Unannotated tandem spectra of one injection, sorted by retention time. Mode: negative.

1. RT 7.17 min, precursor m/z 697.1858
m/z: 138.978; intensity: 999 | m/z: 152.024; intensity: 428 | m/z: 176.032; intensity: 428 | m/z: 192.918; intensity: 428 | m/z: 193.031; intensity: 428 | m/z: 195.106; intensity: 428
m/z: 210.997; intensity: 428 | m/z: 226.997; intensity: 428 | m/z: 251.007; intensity: 428 | m/z: 271.003; intensity: 428 | m/z: 323.024; intensity: 500 | m/z: 351.038; intensity: 500
m/z: 373.045; intensity: 500 | m/z: 563.218; intensity: 500 | m/z: 617.180; intensity: 500 | m/z: 643.160; intensity: 999 | m/z: 653.225; intensity: 500 | m/z: 679.290; intensity: 500

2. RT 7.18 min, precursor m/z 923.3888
m/z: 142.053; intensity: 428 | m/z: 161.023; intensity: 428 | m/z: 197.054; intensity: 428 | m/z: 302.093; intensity: 428 | m/z: 373.048; intensity: 500 | m/z: 378.037; intensity: 999
m/z: 378.176; intensity: 500 | m/z: 380.187; intensity: 428 | m/z: 400.240; intensity: 428 | m/z: 419.091; intensity: 428 | m/z: 437.129; intensity: 428 | m/z: 571.133; intensity: 500
m/z: 665.254; intensity: 999 | m/z: 697.129; intensity: 500 | m/z: 697.311; intensity: 500 | m/z: 843.201; intensity: 999 | m/z: 905.316; intensity: 500 | m/z: 920.414; intensity: 500

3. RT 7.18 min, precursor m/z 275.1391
m/z: 41.999; intensity: 999 | m/z: 61.989; intensity: 428 | m/z: 66.035; intensity: 428 | m/z: 69.036; intensity: 428 | m/z: 72.993; intensity: 428 | m/z: 79.961; intensity: 428
m/z: 82.029; intensity: 428 | m/z: 83.048; intensity: 428 | m/z: 84.047; intensity: 999 | m/z: 87.056; intensity: 428 | m/z: 89.021; intensity: 428 | m/z: 97.068; intensity: 428
m/z: 99.050; intensity: 428 | m/z: 145.106; intensity: 999 | m/z: 159.087; intensity: 500 | m/z: 196.101; intensity: 999 | m/z: 213.125; intensity: 500 | m/z: 257.113; intensity: 500

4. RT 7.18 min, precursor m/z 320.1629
m/z: 45.994; intensity: 23 | m/z: 61.988; intensity: 999 | m/z: 72.996; intensity: 11 | m/z: 78.959; intensity: 45 | m/z: 86.029; intensity: 11 | m/z: 87.009; intensity: 23
m/z: 96.967; intensity: 57 | m/z: 124.012; intensity: 23 | m/z: 127.038; intensity: 11 | m/z: 130.091; intensity: 11 | m/z: 186.045; intensity: 11 | m/z: 233.033; intensity: 11
m/z: 257.147; intensity: 34

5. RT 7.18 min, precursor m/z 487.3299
m/z: 59.012; intensity: 285 | m/z: 61.987; intensity: 333 | m/z: 73.037; intensity: 285 | m/z: 96.967; intensity: 285 | m/z: 99.923; intensity: 285 | m/z: 100.991; intensity: 285
m/z: 116.927; intensity: 999 | m/z: 120.009; intensity: 285 | m/z: 133.013; intensity: 285 | m/z: 138.054; intensity: 285 | m/z: 141.022; intensity: 285 | m/z: 146.049; intensity: 285
m/z: 179.056; intensity: 333 | m/z: 201.031; intensity: 333 | m/z: 355.200; intensity: 333 | m/z: 427.998; intensity: 333 | m/z: 443.158; intensity: 333 | m/z: 451.328; intensity: 666

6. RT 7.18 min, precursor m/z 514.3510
m/z: 61.804; intensity: 11 | m/z: 61.988; intensity: 999 | m/z: 452.338; intensity: 11

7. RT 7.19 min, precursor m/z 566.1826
m/z: 45.996; intensity: 24 | m/z: 61.987; intensity: 999 | m/z: 112.936; intensity: 24 | m/z: 128.035; intensity: 49 | m/z: 141.017; intensity: 49 | m/z: 143.048; intensity: 49
m/z: 146.044; intensity: 24 | m/z: 161.043; intensity: 73 | m/z: 179.067; intensity: 24 | m/z: 183.082; intensity: 49 | m/z: 197.064; intensity: 24 | m/z: 227.067; intensity: 49
m/z: 254.073; intensity: 49 | m/z: 261.060; intensity: 98 | m/z: 272.094; intensity: 122 | m/z: 288.071; intensity: 73 | m/z: 304.060; intensity: 252 | m/z: 306.075; intensity: 686

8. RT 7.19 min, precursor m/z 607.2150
m/z: 61.988; intensity: 999 | m/z: 113.021; intensity: 26 | m/z: 122.971; intensity: 26 | m/z: 141.019; intensity: 52 | m/z: 179.054; intensity: 52 | m/z: 254.073; intensity: 52
m/z: 265.147; intensity: 26 | m/z: 304.072; intensity: 26 | m/z: 306.077; intensity: 52 | m/z: 358.018; intensity: 22 | m/z: 385.988; intensity: 52 | m/z: 387.129; intensity: 26
m/z: 387.245; intensity: 22 | m/z: 392.106; intensity: 22 | m/z: 394.003; intensity: 22 | m/z: 566.113; intensity: 26 | m/z: 589.099; intensity: 26 | m/z: 589.249; intensity: 26

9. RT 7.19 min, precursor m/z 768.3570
m/z: 74.023; intensity: 285 | m/z: 108.057; intensity: 285 | m/z: 300.052; intensity: 666 | m/z: 377.163; intensity: 666 | m/z: 457.968; intensity: 333 | m/z: 467.019; intensity: 333
m/z: 503.202; intensity: 666 | m/z: 547.221; intensity: 333 | m/z: 560.201; intensity: 666 | m/z: 592.221; intensity: 333 | m/z: 604.233; intensity: 666 | m/z: 647.187; intensity: 333
m/z: 664.197; intensity: 333 | m/z: 670.048; intensity: 333 | m/z: 709.012; intensity: 333 | m/z: 724.304; intensity: 999 | m/z: 750.293; intensity: 333 | m/z: 765.929; intensity: 333

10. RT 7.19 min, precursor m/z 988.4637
m/z: 226.980; intensity: 428 | m/z: 299.089; intensity: 428 | m/z: 301.043; intensity: 428 | m/z: 309.188; intensity: 428 | m/z: 316.011; intensity: 428 | m/z: 324.055; intensity: 428
m/z: 341.112; intensity: 428 | m/z: 351.054; intensity: 428 | m/z: 367.186; intensity: 428 | m/z: 421.067; intensity: 428 | m/z: 565.568; intensity: 428 | m/z: 566.123; intensity: 428
m/z: 621.264; intensity: 999 | m/z: 724.282; intensity: 500 | m/z: 768.179; intensity: 500 | m/z: 768.323; intensity: 999 | m/z: 985.313; intensity: 999 | m/z: 986.302; intensity: 500

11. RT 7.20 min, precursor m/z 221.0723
m/z: 59.016; intensity: 999 | m/z: 67.033; intensity: 285 | m/z: 71.015; intensity: 285 | m/z: 72.994; intensity: 285 | m/z: 74.988; intensity: 285 | m/z: 77.043; intensity: 285
m/z: 78.963; intensity: 333 | m/z: 88.992; intensity: 333 | m/z: 93.035; intensity: 285 | m/z: 130.998; intensity: 285 | m/z: 160.966; intensity: 285 | m/z: 166.987; intensity: 285

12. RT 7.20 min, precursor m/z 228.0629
m/z: 55.019; intensity: 428 | m/z: 59.017; intensity: 428 | m/z: 60.017; intensity: 500 | m/z: 68.996; intensity: 428 | m/z: 78.964; intensity: 428 | m/z: 79.954; intensity: 428
m/z: 96.967; intensity: 428 | m/z: 98.026; intensity: 999 | m/z: 101.019; intensity: 428 | m/z: 139.020; intensity: 428 | m/z: 167.141; intensity: 999 | m/z: 182.998; intensity: 428
m/z: 211.144; intensity: 999

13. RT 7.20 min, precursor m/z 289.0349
m/z: 43.003; intensity: 333 | m/z: 59.014; intensity: 666 | m/z: 61.991; intensity: 666 | m/z: 68.999; intensity: 333 | m/z: 71.014; intensity: 333 | m/z: 85.029; intensity: 999
m/z: 86.004; intensity: 333 | m/z: 87.012; intensity: 666 | m/z: 96.008; intensity: 999 | m/z: 97.032; intensity: 999 | m/z: 99.008; intensity: 333 | m/z: 113.023; intensity: 333
m/z: 114.981; intensity: 333 | m/z: 120.981; intensity: 333 | m/z: 132.030; intensity: 666 | m/z: 139.001; intensity: 333 | m/z: 155.042; intensity: 666 | m/z: 198.962; intensity: 666

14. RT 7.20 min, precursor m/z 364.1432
m/z: 55.033; intensity: 428 | m/z: 59.020; intensity: 500 | m/z: 61.989; intensity: 500 | m/z: 68.999; intensity: 428 | m/z: 71.015; intensity: 500 | m/z: 73.035; intensity: 428
m/z: 74.019; intensity: 500 | m/z: 78.962; intensity: 500 | m/z: 83.017; intensity: 428 | m/z: 87.008; intensity: 428 | m/z: 89.025; intensity: 999 | m/z: 97.031; intensity: 428
m/z: 99.011; intensity: 428 | m/z: 101.026; intensity: 500 | m/z: 109.029; intensity: 428 | m/z: 113.024; intensity: 500 | m/z: 119.038; intensity: 999 | m/z: 328.217; intensity: 500

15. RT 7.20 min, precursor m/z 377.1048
m/z: 57.036; intensity: 428 | m/z: 59.014; intensity: 428 | m/z: 61.992; intensity: 500 | m/z: 78.957; intensity: 428 | m/z: 87.005; intensity: 500 | m/z: 89.024; intensity: 428
m/z: 97.045; intensity: 428 | m/z: 101.023; intensity: 428 | m/z: 113.039; intensity: 428 | m/z: 118.931; intensity: 428 | m/z: 128.030; intensity: 428 | m/z: 129.059; intensity: 428
m/z: 130.025; intensity: 428 | m/z: 144.069; intensity: 428 | m/z: 149.034; intensity: 500 | m/z: 179.050; intensity: 999 | m/z: 323.008; intensity: 500 | m/z: 341.117; intensity: 500

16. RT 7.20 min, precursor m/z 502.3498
m/z: 43.016; intensity: 91 | m/z: 61.987; intensity: 999 | m/z: 71.011; intensity: 91 | m/z: 72.997; intensity: 91 | m/z: 110.032; intensity: 91 | m/z: 120.041; intensity: 91
m/z: 122.988; intensity: 91 | m/z: 129.040; intensity: 91 | m/z: 130.086; intensity: 91 | m/z: 131.042; intensity: 91 | m/z: 154.056; intensity: 91 | m/z: 156.076; intensity: 91
m/z: 159.000; intensity: 106 | m/z: 160.058; intensity: 106 | m/z: 176.945; intensity: 106 | m/z: 425.026; intensity: 106 | m/z: 440.325; intensity: 106 | m/z: 458.184; intensity: 106

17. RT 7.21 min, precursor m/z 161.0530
m/z: 41.004; intensity: 333 | m/z: 53.009; intensity: 285 | m/z: 59.013; intensity: 999 | m/z: 60.993; intensity: 666 | m/z: 71.013; intensity: 285 | m/z: 73.039; intensity: 333
m/z: 89.032; intensity: 285 | m/z: 99.047; intensity: 285 | m/z: 101.063; intensity: 666

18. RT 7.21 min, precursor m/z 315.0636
m/z: 59.014; intensity: 149 | m/z: 61.984; intensity: 149 | m/z: 78.961; intensity: 448 | m/z: 83.051; intensity: 128 | m/z: 91.025; intensity: 128 | m/z: 96.970; intensity: 128
m/z: 98.030; intensity: 128 | m/z: 101.019; intensity: 128 | m/z: 127.041; intensity: 149 | m/z: 128.036; intensity: 128 | m/z: 129.058; intensity: 149 | m/z: 134.043; intensity: 128
m/z: 157.015; intensity: 149 | m/z: 171.010; intensity: 747 | m/z: 198.964; intensity: 149 | m/z: 223.034; intensity: 149 | m/z: 224.950; intensity: 149 | m/z: 255.233; intensity: 999

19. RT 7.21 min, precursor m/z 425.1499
m/z: 61.990; intensity: 999 | m/z: 71.012; intensity: 666 | m/z: 89.024; intensity: 999 | m/z: 95.949; intensity: 285 | m/z: 97.031; intensity: 285 | m/z: 101.025; intensity: 333
m/z: 111.059; intensity: 285 | m/z: 112.009; intensity: 285 | m/z: 119.035; intensity: 285 | m/z: 123.014; intensity: 285 | m/z: 124.050; intensity: 285 | m/z: 128.035; intensity: 285
m/z: 130.091; intensity: 285 | m/z: 161.046; intensity: 666 | m/z: 179.056; intensity: 333 | m/z: 221.070; intensity: 666 | m/z: 255.235; intensity: 666 | m/z: 300.034; intensity: 333

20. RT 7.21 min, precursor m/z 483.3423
m/z: 59.013; intensity: 500 | m/z: 84.006; intensity: 428 | m/z: 87.010; intensity: 428 | m/z: 89.021; intensity: 428 | m/z: 101.028; intensity: 500 | m/z: 113.024; intensity: 999
m/z: 124.011; intensity: 500 | m/z: 141.018; intensity: 999 | m/z: 175.034; intensity: 500 | m/z: 179.054; intensity: 500 | m/z: 182.009; intensity: 500 | m/z: 272.084; intensity: 500
m/z: 307.071; intensity: 500 | m/z: 341.120; intensity: 500 | m/z: 363.080; intensity: 999 | m/z: 395.169; intensity: 500 | m/z: 421.239; intensity: 500 | m/z: 474.021; intensity: 500

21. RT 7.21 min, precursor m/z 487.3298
m/z: 59.013; intensity: 999 | m/z: 61.990; intensity: 500 | m/z: 73.026; intensity: 428 | m/z: 101.022; intensity: 500 | m/z: 113.029; intensity: 500 | m/z: 116.933; intensity: 500
m/z: 119.035; intensity: 428 | m/z: 122.972; intensity: 428 | m/z: 124.009; intensity: 428 | m/z: 161.043; intensity: 500 | m/z: 229.009; intensity: 999 | m/z: 240.959; intensity: 500
m/z: 336.064; intensity: 500 | m/z: 357.088; intensity: 500 | m/z: 451.128; intensity: 500 | m/z: 451.322; intensity: 999 | m/z: 483.087; intensity: 500 | m/z: 483.337; intensity: 500

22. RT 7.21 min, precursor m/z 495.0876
m/z: 72.991; intensity: 390 | m/z: 87.012; intensity: 260 | m/z: 103.039; intensity: 130 | m/z: 113.026; intensity: 130 | m/z: 114.997; intensity: 130 | m/z: 124.007; intensity: 260
m/z: 131.032; intensity: 130 | m/z: 157.020; intensity: 260 | m/z: 175.023; intensity: 999 | m/z: 184.983; intensity: 130 | m/z: 193.033; intensity: 390 | m/z: 319.033; intensity: 130
m/z: 321.082; intensity: 130 | m/z: 323.024; intensity: 130 | m/z: 331.111; intensity: 130 | m/z: 351.062; intensity: 390 | m/z: 451.151; intensity: 130 | m/z: 487.303; intensity: 260

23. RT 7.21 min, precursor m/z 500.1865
m/z: 89.020; intensity: 200 | m/z: 101.025; intensity: 200 | m/z: 157.020; intensity: 200 | m/z: 176.030; intensity: 200 | m/z: 193.027; intensity: 200 | m/z: 203.993; intensity: 400
m/z: 295.014; intensity: 200 | m/z: 352.126; intensity: 200 | m/z: 353.148; intensity: 200 | m/z: 381.138; intensity: 200 | m/z: 385.174; intensity: 200 | m/z: 394.198; intensity: 200
m/z: 396.106; intensity: 200 | m/z: 420.176; intensity: 200 | m/z: 422.137; intensity: 200 | m/z: 440.140; intensity: 999 | m/z: 482.272; intensity: 200 | m/z: 483.182; intensity: 200

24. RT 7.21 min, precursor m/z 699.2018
m/z: 42.000; intensity: 171 | m/z: 154.062; intensity: 200 | m/z: 195.051; intensity: 999 | m/z: 257.147; intensity: 171 | m/z: 311.148; intensity: 200 | m/z: 377.067; intensity: 200
m/z: 389.072; intensity: 200 | m/z: 395.717; intensity: 200 | m/z: 417.961; intensity: 171 | m/z: 421.043; intensity: 171 | m/z: 422.131; intensity: 171 | m/z: 431.161; intensity: 171
m/z: 440.131; intensity: 200 | m/z: 500.152; intensity: 600 | m/z: 500.278; intensity: 200 | m/z: 619.199; intensity: 400 | m/z: 681.067; intensity: 200 | m/z: 681.228; intensity: 200

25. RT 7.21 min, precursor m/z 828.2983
m/z: 61.990; intensity: 333 | m/z: 78.958; intensity: 285 | m/z: 143.025; intensity: 285 | m/z: 146.071; intensity: 285 | m/z: 167.025; intensity: 285 | m/z: 207.011; intensity: 285
m/z: 240.144; intensity: 285 | m/z: 242.064; intensity: 285 | m/z: 249.060; intensity: 285 | m/z: 259.043; intensity: 285 | m/z: 302.053; intensity: 285 | m/z: 323.029; intensity: 666
m/z: 323.201; intensity: 285 | m/z: 324.047; intensity: 333 | m/z: 699.160; intensity: 999 | m/z: 784.203; intensity: 333 | m/z: 810.299; intensity: 333 | m/z: 825.640; intensity: 333

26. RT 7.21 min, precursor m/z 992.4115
m/z: 230.974; intensity: 81 | m/z: 323.034; intensity: 95 | m/z: 423.168; intensity: 81 | m/z: 496.053; intensity: 81 | m/z: 504.401; intensity: 81 | m/z: 517.996; intensity: 81
m/z: 536.234; intensity: 81 | m/z: 581.547; intensity: 81 | m/z: 590.098; intensity: 81 | m/z: 604.198; intensity: 81 | m/z: 609.200; intensity: 285 | m/z: 789.256; intensity: 95
m/z: 828.239; intensity: 999 | m/z: 872.921; intensity: 95 | m/z: 912.335; intensity: 190 | m/z: 932.347; intensity: 95 | m/z: 974.285; intensity: 95 | m/z: 989.212; intensity: 95

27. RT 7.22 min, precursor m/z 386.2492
m/z: 61.989; intensity: 500 | m/z: 74.028; intensity: 428 | m/z: 78.959; intensity: 428 | m/z: 83.050; intensity: 428 | m/z: 85.032; intensity: 428 | m/z: 99.005; intensity: 428
m/z: 101.023; intensity: 500 | m/z: 112.955; intensity: 428 | m/z: 114.026; intensity: 428 | m/z: 240.728; intensity: 500 | m/z: 240.946; intensity: 999 | m/z: 241.767; intensity: 500
m/z: 242.073; intensity: 500 | m/z: 244.290; intensity: 500 | m/z: 306.222; intensity: 500 | m/z: 323.147; intensity: 500 | m/z: 324.229; intensity: 500 | m/z: 341.220; intensity: 500

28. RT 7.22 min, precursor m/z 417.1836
m/z: 59.015; intensity: 333 | m/z: 61.987; intensity: 999 | m/z: 88.038; intensity: 666 | m/z: 128.036; intensity: 666 | m/z: 145.060; intensity: 999 | m/z: 146.040; intensity: 333
m/z: 155.080; intensity: 333 | m/z: 157.007; intensity: 333 | m/z: 181.056; intensity: 666 | m/z: 199.067; intensity: 666 | m/z: 217.080; intensity: 333 | m/z: 238.088; intensity: 333
m/z: 243.014; intensity: 333 | m/z: 266.111; intensity: 333 | m/z: 270.117; intensity: 999 | m/z: 283.052; intensity: 333 | m/z: 284.117; intensity: 333 | m/z: 399.160; intensity: 666

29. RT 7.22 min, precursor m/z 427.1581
m/z: 59.017; intensity: 200 | m/z: 61.986; intensity: 171 | m/z: 96.964; intensity: 200 | m/z: 98.065; intensity: 200 | m/z: 98.949; intensity: 200 | m/z: 178.015; intensity: 200
m/z: 203.086; intensity: 200 | m/z: 221.090; intensity: 400 | m/z: 223.134; intensity: 200 | m/z: 263.089; intensity: 200 | m/z: 265.030; intensity: 200 | m/z: 289.075; intensity: 200
m/z: 301.999; intensity: 200 | m/z: 307.095; intensity: 999 | m/z: 337.028; intensity: 200 | m/z: 345.003; intensity: 200 | m/z: 409.104; intensity: 200 | m/z: 409.229; intensity: 200

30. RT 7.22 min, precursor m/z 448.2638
m/z: 61.987; intensity: 999 | m/z: 62.964; intensity: 171 | m/z: 78.957; intensity: 171 | m/z: 109.035; intensity: 400 | m/z: 124.006; intensity: 200 | m/z: 131.042; intensity: 171
m/z: 138.980; intensity: 171 | m/z: 143.045; intensity: 200 | m/z: 153.003; intensity: 171 | m/z: 156.060; intensity: 171 | m/z: 157.055; intensity: 171 | m/z: 157.988; intensity: 171
m/z: 200.048; intensity: 200 | m/z: 244.080; intensity: 171 | m/z: 257.162; intensity: 171 | m/z: 259.020; intensity: 171 | m/z: 307.108; intensity: 400 | m/z: 385.237; intensity: 400

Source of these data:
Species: Haliotis discus hannai
Mass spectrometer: ABI Sciex 5600 TripleTOF
Study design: Juvenile Pacific abalone were acclimated at 10 °C or 30 °C for 62 days, then exposed to acute 31 °C heat stress. Hepatopancreas metabolomes were compared before and after heat exposure to study metabolic adaptation to heat.
This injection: method: negative ion mode, HILIC; material: hepatopancreas; treatment: 31 °C acute heat for 3 hours; acclimation: 30 °C for 62 days; chromatography: HILIC; Acquity UPLC BEH Amide (100 x 2.1mm, 1.7µm)
Study: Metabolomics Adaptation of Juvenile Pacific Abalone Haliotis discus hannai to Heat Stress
